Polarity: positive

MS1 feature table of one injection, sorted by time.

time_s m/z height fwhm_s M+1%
506 182.984 2.0e1 5 -
506 241.890 1.9e1 5 -
507 140.962 8.1e0 2 -
508 143.963 1.3e1 5 -
508 102.011 9.1e0 4 -
508 143.968 2.3e1 5 -
508 112.519 9.9e0 6 -
508 236.942 8.1e0 7 -
508 114.012 3.0e0 5 -
509 111.985 2.5e1 31 -
509 131.972 4.1e0 8 -
509 184.988 1.7e1 10 -
509 171.991 1.3e1 6 -
510 153.006 3.0e0 5 -
510 115.966 2.3e1 12 -
511 171.995 1.7e1 9 -
511 109.025 4.1e0 5 -
511 138.985 7.6e0 3 -
512 109.521 5.1e0 2 -
512 291.204 4.2e0 4 -
512 110.020 2.7e1 16 -
512 147.968 6.1e0 5 -
513 241.893 1.7e1 6 -
513 143.956 1.1e1 2 -
513 101.507 3.0e0 12 -
513 112.961 1.8e1 5 -
513 125.965 5.1e0 6 -
514 265.096 5.1e0 4 -
515 111.521 1.3e1 9 -
515 101.011 6.9e0 3 -
515 280.916 4.1e0 4 -
515 241.884 1.9e1 5 -
515 157.031 4.1e0 3 -
516 127.964 4.1e0 9 -
517 137.996 5.1e0 7 -
517 130.009 1.2e1 2 -
517 259.896 5.1e0 5 -
518 265.110 1.2e1 5 -
518 102.034 6.1e0 3 -
518 109.020 5.1e0 4 -
518 102.509 4.1e0 5 -
518 278.900 2.0e0 7 -
518 143.963 1.6e1 4 -
519 102.090 6.1e0 7 -
519 125.963 4.1e0 4 -
519 117.962 7.2e0 7 -
519 176.970 4.1e0 3 -
520 115.965 1.9e1 10 -
520 199.992 1.1e1 5 -
521 139.991 2.1e1 13 -
522 159.964 1.3e1 7 -
522 100.510 2.4e1 19 -
522 147.964 5.2e0 3 -
522 102.028 5.1e0 5 -
522 242.887 4.1e0 4 -
523 259.908 4.1e0 3 -
523 126.966 7.1e0 4 -
524 110.520 5.1e0 6 -
524 204.965 3.0e0 5 -
524 114.013 3.0e0 5 -
524 182.981 2.0e1 7 -
524 149.954 7.1e0 9 -
524 102.129 3.0e0 5 -
525 171.994 1.7e1 13 -
525 127.977 4.1e0 5 -
525 187.947 4.1e0 5 -
525 169.979 2.5e1 13 -
526 158.004 1.5e1 4 -
526 143.044 9.2e0 3 -
526 102.094 5.1e0 4 -
527 241.885 1.8e1 2 -
527 111.522 1.5e1 11 -
527 101.010 4.1e0 6 -
527 287.887 4.1e0 5 -
528 117.932 7.1e0 5 -
528 143.963 1.7e1 5 -
528 115.964 1.6e1 5 -
528 185.991 8.1e0 7 -
529 208.949 8.1e0 5 -
529 102.088 6.1e0 4 -
529 122.965 4.1e0 4 -
530 112.196 2.0e0 5 -
531 275.210 8.1e0 5 -
531 100.011 8.1e0 3 -
532 114.970 1.1e1 14 -
532 117.962 1.0e1 5 -
532 143.041 4.1e0 6 -
533 102.098 5.1e0 6 -
533 157.037 3.0e0 6 -
534 142.989 5.1e0 3 -
534 169.984 1.5e1 8 -
535 137.964 5.1e0 4 -
536 130.010 1.3e1 5 -
536 165.984 6.1e0 6 -
536 100.962 5.1e0 3 -
536 241.886 2.1e1 8 -
536 149.950 7.1e0 5 -
536 102.093 7.1e0 5 -
536 102.012 6.7e0 13 -
536 101.073 4.1e0 5 -
537 113.020 1.0e1 6 -
537 110.019 2.8e1 11 -
537 169.977 2.3e1 5 -
537 140.997 1.2e1 7 -
538 184.985 1.7e1 7 -
538 100.508 2.2e1 12 -
538 111.524 1.2e1 4 -
538 102.127 5.1e0 8 -
538 490.128 3.0e0 3 -
539 147.975 9.5e0 4 -
539 171.148 6.3e0 5 -
539 149.023 7.1e0 4 -
539 125.968 7.1e0 5 -
540 242.881 5.1e0 4 -
540 466.225 3.6e1 12 -
540 433.253 1.9e1 5 -
540 475.258 1.5e1 4 -
540 249.023 4.1e0 4 -
541 404.213 3.2e1 3 -
541 159.965 1.7e1 13 -
541 142.991 5.1e0 5 -
541 171.995 1.4e1 9 -
542 111.983 2.6e1 8 -
542 115.966 2.0e1 9 -
542 127.037 5.1e0 4 -
542 101.065 4.1e0 4 -
542 171.138 3.0e0 3 -
542 419.230 3.3e1 6 -
542 139.990 2.5e1 10 -
542 163.984 4.1e0 7 -
542 139.035 4.1e0 5 -
543 110.021 2.9e1 6 -
543 112.958 1.6e1 12 -
543 113.014 1.4e1 3 -
543 440.099 7.1e0 5 -
543 796.334 5.1e0 5 -
544 486.108 2.0e1 8 -
544 790.401 1.3e1 5 -
544 425.138 1.1e1 3 -
544 154.992 2.1e1 3 -
545 267.127 3.0e1 7 -
545 419.236 2.1e1 5 14
545 281.097 1.2e1 5 -
545 235.009 4.1e0 5 -
546 100.510 2.1e1 19 -
546 282.914 1.0e1 3 -
546 488.270 1.4e1 10 -
546 100.016 1.1e1 4 -
546 425.130 8.1e0 7 -
546 242.879 4.1e0 4 -
547 145.929 1.1e1 4 -
547 489.112 8.1e0 4 -
547 110.021 2.7e1 8 -
548 171.992 1.6e1 4 -
548 159.967 1.4e1 4 -
548 110.519 9.1e0 3 -
548 116.976 3.0e0 4 -
548 106.079 4.1e0 3 -
549 156.966 1.3e1 3 -
549 130.010 1.0e1 5 -
549 304.890 3.0e0 3 -
549 109.029 3.0e0 5 -
549 121.067 3.8e1 11 -
550 112.521 1.0e1 3 -
550 369.179 9.8e0 4 -
550 140.964 5.5e0 3 -
550 277.181 6.1e0 4 -
550 826.255 3.0e0 3 -
552 274.860 6.1e0 4 -
552 139.989 2.4e1 17 -
553 111.982 2.4e1 2 -
553 389.188 1.7e1 4 -
553 102.088 1.0e1 4 -
553 494.838 2.0e0 6 -
553 241.887 2.0e1 5 -
553 153.991 9.1e0 4 -
553 366.041 6.5e0 4 -
554 111.523 1.6e1 8 -
554 281.107 1.5e1 4 -
554 143.961 1.5e1 2 -
554 117.963 1.1e1 3 -
554 425.137 1.0e1 4 -
554 176.977 4.1e0 3 -
555 409.172 3.9e1 5 -
555 102.126 4.1e0 4 -
555 155.976 4.1e0 4 -
556 474.246 3.0e1 7 -
556 113.016 9.1e0 10 -
556 127.973 5.1e0 5 -
556 110.519 5.1e0 6 -
556 184.987 2.1e1 8 -
556 386.214 6.1e0 2 -
557 112.958 1.2e1 3 -
557 187.979 4.7e0 4 -
557 101.505 3.0e0 4 -
557 259.908 2.0e0 4 -
557 149.959 9.1e0 5 -
557 100.012 6.1e0 6 -
558 288.284 6.1e0 3 -
558 100.957 4.1e0 3 -
